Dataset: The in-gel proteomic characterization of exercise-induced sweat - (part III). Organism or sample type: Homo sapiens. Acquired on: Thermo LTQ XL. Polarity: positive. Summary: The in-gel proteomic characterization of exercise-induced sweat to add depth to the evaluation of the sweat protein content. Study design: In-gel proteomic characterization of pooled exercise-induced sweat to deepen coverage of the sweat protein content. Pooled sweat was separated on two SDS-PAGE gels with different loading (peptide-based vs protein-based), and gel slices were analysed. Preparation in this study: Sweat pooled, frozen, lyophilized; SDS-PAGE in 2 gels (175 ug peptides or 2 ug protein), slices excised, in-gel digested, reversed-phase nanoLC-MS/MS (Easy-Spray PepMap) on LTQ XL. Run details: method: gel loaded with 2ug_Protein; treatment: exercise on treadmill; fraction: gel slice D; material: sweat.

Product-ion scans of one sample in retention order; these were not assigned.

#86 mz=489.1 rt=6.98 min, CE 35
n mz Intensity
1 401.0 999

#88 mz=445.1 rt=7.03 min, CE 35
n mz Intensity
1 341.1 222
2 429.0 999

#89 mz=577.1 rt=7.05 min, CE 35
n mz Intensity
1 207.2 93
2 209.0 52
3 221.1 999
4 249.2 44
5 265.1 337
6 267.2 532
7 281.2 926
8 298.3 118
9 327.1 80
10 339.1 131
11 355.2 826
12 401.1 53
13 415.0 874
14 415.8 47
15 418.9 46
16 487.4 54
17 488.9 494
18 491.8 44
19 533.8 43
20 541.0 48
21 558.9 149

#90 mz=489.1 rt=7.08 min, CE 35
n mz Intensity
1 401.1 999

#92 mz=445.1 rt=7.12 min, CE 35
n mz Intensity
1 341.1 182
2 429.0 999

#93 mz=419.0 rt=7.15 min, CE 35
n mz Intensity
1 328.1 47
2 329.1 79
3 330.0 262
4 331.0 98
5 401.0 999
6 402.3 76
7 403.1 205

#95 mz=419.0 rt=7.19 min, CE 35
n mz Intensity
1 327.9 82
2 329.0 212
3 330.1 368
4 331.1 134
5 390.2 42
6 400.0 62
7 401.1 999
8 402.0 68
9 403.1 369

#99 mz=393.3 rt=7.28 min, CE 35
n mz Intensity
1 134.0 274
2 193.1 96
3 259.1 169
4 281.0 861
5 282.3 98
6 301.0 115
7 307.0 224
8 308.0 208
9 309.1 104
10 316.3 132
11 335.1 227
12 338.3 280
13 347.0 195
14 348.4 194
15 349.9 106
16 357.0 505
17 358.9 162
18 360.9 191
19 364.1 114
20 374.5 214
21 375.1 999
22 376.1 337

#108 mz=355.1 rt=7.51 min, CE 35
n mz Intensity
1 267.0 999
2 284.9 153

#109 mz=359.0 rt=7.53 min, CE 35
n mz Intensity
1 268.1 93
2 269.0 191
3 270.1 318
4 271.1 99
5 287.4 56
6 327.0 105
7 340.5 85
8 341.1 999

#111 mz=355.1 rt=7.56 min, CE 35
n mz Intensity
1 267.0 999
2 285.0 143
3 339.2 44

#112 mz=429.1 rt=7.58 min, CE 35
n mz Intensity
1 318.9 52
2 341.0 999
3 358.6 109

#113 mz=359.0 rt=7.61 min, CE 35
n mz Intensity
1 268.0 76
2 269.0 251
3 269.9 219
4 271.0 134
5 327.1 107
6 341.0 999
7 343.0 49

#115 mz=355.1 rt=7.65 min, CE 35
n mz Intensity
1 267.0 999
2 285.0 135
3 339.1 41

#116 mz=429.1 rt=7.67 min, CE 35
n mz Intensity
1 319.0 51
2 341.0 999
3 358.6 90

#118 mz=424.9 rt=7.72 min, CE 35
n mz Intensity
1 159.0 999
2 311.1 44
3 331.1 114
4 406.7 71
5 408.1 45

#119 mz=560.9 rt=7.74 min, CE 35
n mz Intensity
1 159.1 354
2 277.0 142
3 279.1 99
4 295.1 107
5 351.1 72
6 390.8 144
7 402.3 189
8 418.8 106
9 423.8 259
10 425.0 791
11 429.8 121
12 445.9 382
13 446.9 999
14 464.1 112
15 465.5 98
16 466.4 465
17 467.1 776
18 486.0 198
19 503.5 76
20 529.2 130
21 542.9 697
22 543.6 102

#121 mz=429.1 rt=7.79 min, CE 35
n mz Intensity
1 318.9 51
2 341.1 999
3 358.7 85

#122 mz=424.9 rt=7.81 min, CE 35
n mz Intensity
1 158.9 999
2 311.1 59
3 330.9 126
4 406.0 42
5 406.9 130

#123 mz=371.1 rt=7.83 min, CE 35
n mz Intensity
1 355.1 999

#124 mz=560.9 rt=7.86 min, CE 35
n mz Intensity
1 159.0 617
2 271.2 121
3 354.8 105
4 358.0 104
5 424.3 176
6 424.9 375
7 440.5 129
8 446.0 526
9 446.7 323
10 447.3 263
11 447.9 153
12 459.0 156
13 467.2 999
14 501.0 209
15 504.7 121
16 516.2 240
17 516.9 155
18 523.9 134
19 542.1 624
20 543.1 487
21 543.9 247
22 559.3 83

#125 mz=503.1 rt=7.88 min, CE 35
n mz Intensity
1 221.1 73
2 281.1 999
3 298.7 51
4 341.1 110
5 415.0 221

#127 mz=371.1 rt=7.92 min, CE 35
n mz Intensity
1 355.0 999

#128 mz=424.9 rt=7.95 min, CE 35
n mz Intensity
1 159.0 999
2 310.2 58
3 330.9 145
4 406.1 98
5 407.1 83

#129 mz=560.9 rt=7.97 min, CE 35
n mz Intensity
1 158.9 464
2 288.8 58
3 339.2 50
4 405.8 76
5 425.0 999
6 428.2 132
7 446.2 78
8 447.1 412
9 447.8 44
10 463.6 229
11 464.3 76
12 466.8 306
13 499.1 108
14 517.3 67
15 541.6 135
16 543.1 695
17 544.4 60
18 560.9 93

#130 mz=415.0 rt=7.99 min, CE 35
n mz Intensity
1 327.0 999
2 344.7 102

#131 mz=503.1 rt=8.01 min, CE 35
n mz Intensity
1 221.1 52
2 281.1 999
3 298.7 70
4 341.0 78
5 415.1 290

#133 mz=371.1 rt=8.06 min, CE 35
n mz Intensity
1 355.0 999

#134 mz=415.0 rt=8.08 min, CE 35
n mz Intensity
1 327.0 999
2 344.2 55
3 345.0 64

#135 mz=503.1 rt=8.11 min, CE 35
n mz Intensity
1 221.0 70
2 281.0 999
3 341.1 89
4 415.0 314

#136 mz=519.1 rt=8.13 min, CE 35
n mz Intensity
1 281.1 999
2 298.7 90
3 404.8 134
4 415.0 120
5 424.9 99
6 489.4 41
7 500.7 111
8 501.6 105
9 503.0 565
10 519.0 54

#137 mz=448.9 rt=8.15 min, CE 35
n mz Intensity
1 158.9 173
2 281.0 160
3 291.6 41
4 312.9 86
5 334.2 115
6 335.2 42
7 342.0 75
8 342.9 51
9 344.0 185
10 352.9 82
11 354.5 48
12 355.4 81
13 360.0 41
14 416.9 40
15 430.3 133
16 431.2 379
17 432.0 999
18 433.0 380

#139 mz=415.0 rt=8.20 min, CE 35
n mz Intensity
1 327.0 999
2 344.9 80

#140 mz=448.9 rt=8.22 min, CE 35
n mz Intensity
1 281.0 45
2 334.3 65
3 335.0 209
4 355.0 71
5 430.2 126
6 431.9 999
7 432.9 196

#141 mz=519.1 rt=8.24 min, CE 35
n mz Intensity
1 221.1 96
2 281.1 999
3 298.3 58
4 341.2 53
5 404.8 77
6 415.2 49
7 424.9 82
8 464.1 40
9 475.3 40
10 477.9 46
11 500.3 76
12 501.3 168
13 502.9 600

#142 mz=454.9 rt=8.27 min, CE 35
n mz Intensity
1 188.1 45
2 319.2 98
3 323.1 44
4 340.4 193
5 341.2 248
6 358.9 53
7 361.0 219
8 371.1 70
9 410.3 50
10 413.2 41
11 423.2 59
12 436.8 999
13 437.5 235

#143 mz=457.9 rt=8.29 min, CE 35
n mz Intensity
1 159.0 999
2 191.0 62
3 201.0 47
4 281.2 75
5 321.4 50
6 322.1 215
7 324.8 100
8 342.3 74
9 343.2 255
10 344.0 476
11 346.0 92
12 353.4 145
13 363.7 330
14 373.2 85
15 376.4 111
16 388.8 51
17 438.2 74
18 439.3 454
19 440.0 182
20 440.9 415
21 443.0 180

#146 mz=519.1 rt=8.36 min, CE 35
n mz Intensity
1 281.1 999
2 298.9 81
3 405.0 75
4 414.7 41
5 425.4 97
6 500.5 80
7 501.7 117
8 502.9 513

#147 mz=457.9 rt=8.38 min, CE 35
n mz Intensity
1 159.0 999
2 185.8 95
3 192.2 155
4 193.2 79
5 241.2 64
6 301.1 197
7 321.6 657
8 343.1 235
9 343.9 574
10 347.7 118
11 362.6 107
12 363.9 176
13 378.1 126
14 385.2 62
15 386.2 107
16 413.3 111
17 429.7 81
18 438.5 113
19 439.2 107
20 439.9 477
21 441.0 814
22 442.7 94

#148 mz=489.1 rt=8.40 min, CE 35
n mz Intensity
1 401.1 999
2 470.9 57

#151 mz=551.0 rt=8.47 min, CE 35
n mz Intensity
1 301.4 92
2 306.0 261
3 306.6 100
4 322.6 135
5 341.9 170
6 391.3 70
7 401.1 138
8 414.7 107
9 418.0 137
10 436.3 348
11 437.2 202
12 456.1 57
13 456.7 87
14 457.9 102
15 461.1 211
16 462.1 999
17 463.1 371
18 486.3 89
19 532.6 132
20 533.3 77
21 534.2 84
22 542.9 96

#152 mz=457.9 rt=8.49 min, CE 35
n mz Intensity
1 158.9 999
2 175.1 46
3 191.0 106
4 300.0 119
5 321.9 429
6 325.0 44
7 328.8 69
8 331.1 99
9 338.6 43
10 342.4 128
11 343.9 555
12 345.6 102
13 360.2 49
14 362.4 46
15 363.3 58
16 414.1 110
17 427.9 43
18 439.5 162
19 440.2 363
20 441.0 408
21 443.2 75
22 457.8 181

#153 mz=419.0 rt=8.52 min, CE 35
n mz Intensity
1 305.1 108
2 324.9 642
3 329.0 235
4 330.0 269
5 331.0 60
6 401.0 999
7 401.9 105
8 403.1 188

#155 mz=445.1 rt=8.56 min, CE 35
n mz Intensity
1 341.1 205
2 429.1 999

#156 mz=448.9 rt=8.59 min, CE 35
n mz Intensity
1 159.0 111
2 187.5 50
3 281.0 58
4 334.8 270
5 344.2 160
6 353.0 48
7 355.1 85
8 431.0 348
9 432.1 999
10 433.2 222

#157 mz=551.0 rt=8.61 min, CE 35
n mz Intensity
1 305.9 274
2 309.2 215
3 322.6 188
4 400.9 284
5 403.9 264
6 408.7 161
7 413.4 351
8 414.9 445
9 419.6 199
10 436.1 162
11 436.9 820
12 456.8 362
13 461.2 455
14 462.0 629
15 463.0 794
16 489.2 189
17 508.0 191
18 510.1 217
19 532.7 914
20 533.7 999
21 541.8 393
22 550.7 208

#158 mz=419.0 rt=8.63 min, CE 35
n mz Intensity
1 304.6 41
2 305.2 53
3 324.9 587
4 327.9 116
5 329.0 295
6 330.1 416
7 331.1 167
8 342.6 85
9 401.0 999
10 401.8 57
11 403.0 351

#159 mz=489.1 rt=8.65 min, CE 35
n mz Intensity
1 375.1 45
2 401.0 999
3 470.5 40

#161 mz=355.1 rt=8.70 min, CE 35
n mz Intensity
1 267.0 999
2 284.8 143

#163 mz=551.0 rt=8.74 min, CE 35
n mz Intensity
1 254.1 130
2 307.9 131
3 322.8 121
4 327.0 137
5 333.0 128
6 350.3 116
7 401.4 110
8 404.1 110
9 414.2 119
10 421.2 262
11 436.2 279
12 436.9 625
13 453.5 140
14 456.5 309
15 457.5 492
16 461.1 585
17 462.0 999
18 463.2 756
19 506.9 116
20 532.7 761
21 533.5 483
22 541.0 206

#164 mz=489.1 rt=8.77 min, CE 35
n mz Intensity
1 401.1 999
2 470.8 68

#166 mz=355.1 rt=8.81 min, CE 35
n mz Intensity
1 267.0 999
2 284.9 149
3 339.1 42

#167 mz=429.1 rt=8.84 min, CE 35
n mz Intensity
1 319.0 53
2 341.0 999
3 358.0 46
4 358.8 52

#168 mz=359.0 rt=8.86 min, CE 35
n mz Intensity
1 268.0 114
2 269.1 235
3 270.0 323
4 271.1 148
5 327.0 126
6 340.6 167
7 341.2 999

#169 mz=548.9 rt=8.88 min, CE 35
n mz Intensity
1 267.1 87
2 278.1 68
3 305.5 154
4 321.5 89
5 322.6 118
6 325.1 119
7 400.4 171
8 415.0 147
9 436.0 97
10 437.0 476
11 455.9 129
12 456.9 209
13 461.2 386
14 462.0 999
15 463.1 480
16 479.5 91
17 495.5 95
18 506.7 102
19 508.7 102
20 532.2 570
21 533.5 330
22 534.4 99

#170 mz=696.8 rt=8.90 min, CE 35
n mz Intensity
1 561.0 999
2 582.1 47
3 582.8 49
4 678.2 60
5 679.8 48

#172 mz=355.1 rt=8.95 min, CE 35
n mz Intensity
1 267.0 999
2 284.8 129
3 339.0 49

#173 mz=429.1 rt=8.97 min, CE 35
n mz Intensity
1 318.9 62
2 341.0 999
3 358.6 92

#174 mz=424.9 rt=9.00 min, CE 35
n mz Intensity
1 158.9 999
2 311.1 96
3 331.0 107
4 406.2 46
5 406.8 53
6 407.4 44

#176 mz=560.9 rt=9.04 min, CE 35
n mz Intensity
1 158.9 274
2 321.1 78
3 343.4 152
4 423.6 96
5 424.8 893
6 425.4 83
7 429.3 82
8 432.1 85
9 436.7 110
10 442.3 102
11 446.1 188
12 447.0 999
13 465.0 197
14 466.6 271
15 507.1 108
16 519.9 80
17 528.9 109
18 531.6 117
19 542.0 672
20 542.9 411
21 543.7 122
22 560.5 104
